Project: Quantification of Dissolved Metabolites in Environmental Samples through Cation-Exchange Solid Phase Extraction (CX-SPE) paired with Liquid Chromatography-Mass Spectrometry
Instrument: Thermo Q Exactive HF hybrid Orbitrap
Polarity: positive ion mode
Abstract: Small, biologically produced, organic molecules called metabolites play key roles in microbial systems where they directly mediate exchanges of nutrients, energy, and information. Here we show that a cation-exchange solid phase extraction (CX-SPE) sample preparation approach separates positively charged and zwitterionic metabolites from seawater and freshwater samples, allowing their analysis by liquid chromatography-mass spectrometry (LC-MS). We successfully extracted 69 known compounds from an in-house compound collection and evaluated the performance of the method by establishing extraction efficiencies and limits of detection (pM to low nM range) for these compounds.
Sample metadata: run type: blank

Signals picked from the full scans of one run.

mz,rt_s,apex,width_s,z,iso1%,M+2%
466.991,191,1.8e4,8,-,-,-
370.234,191,1.8e4,12,-,-,-
127.051,191,1.7e4,8,-,-,-
164.118,191,1.5e4,7,-,-,-
475.298,192,2.5e4,45,-,-,-
421.234,192,2.5e4,17,-,-,-
340.123,192,2.4e4,37,-,-,-
383.134,192,2.3e4,46,-,-,-
314.180,192,2.2e4,6,-,-,-
281.150,192,2.0e4,20,-,-,-
445.667,192,2.0e4,8,-,-,-
363.192,192,1.9e4,7,-,-,-
288.145,192,1.9e4,13,-,-,-
294.134,192,1.9e4,16,-,-,-
506.040,192,1.9e4,15,-,-,-
157.170,193,1.9e4,9,-,-,-
247.166,194,2.0e4,22,-,-,-
180.114,194,1.9e4,17,-,-,-
275.104,194,1.5e4,9,-,-,-
590.064,195,2.0e4,6,-,-,-
209.129,196,1.8e4,36,-,-,-
93.035,197,2.3e4,47,-,-,-
100.088,198,2.4e4,40,-,-,-
315.218,198,2.1e4,6,-,-,-
210.185,198,2.0e4,10,-,-,-
102.056,198,1.8e4,6,-,-,-
244.264,198,1.7e4,5,-,-,-
106.066,199,4.1e4,21,-,-,-
91.042,199,2.1e4,19,-,-,-
61.062,199,2.1e4,49,-,-,-
95.050,199,2.1e4,41,-,-,-
680.996,199,1.9e4,7,-,-,-
452.322,199,1.8e4,4,-,-,-
96.056,200,7.9e4,14,-,-,-
144.081,200,4.1e4,9,-,-,-
120.081,200,3.9e4,6,-,-,-
182.082,200,3.6e4,19,-,-,-
297.050,200,3.1e4,207,-,-,-
179.064,200,2.9e4,184,-,-,-
135.067,200,2.8e4,17,-,-,-
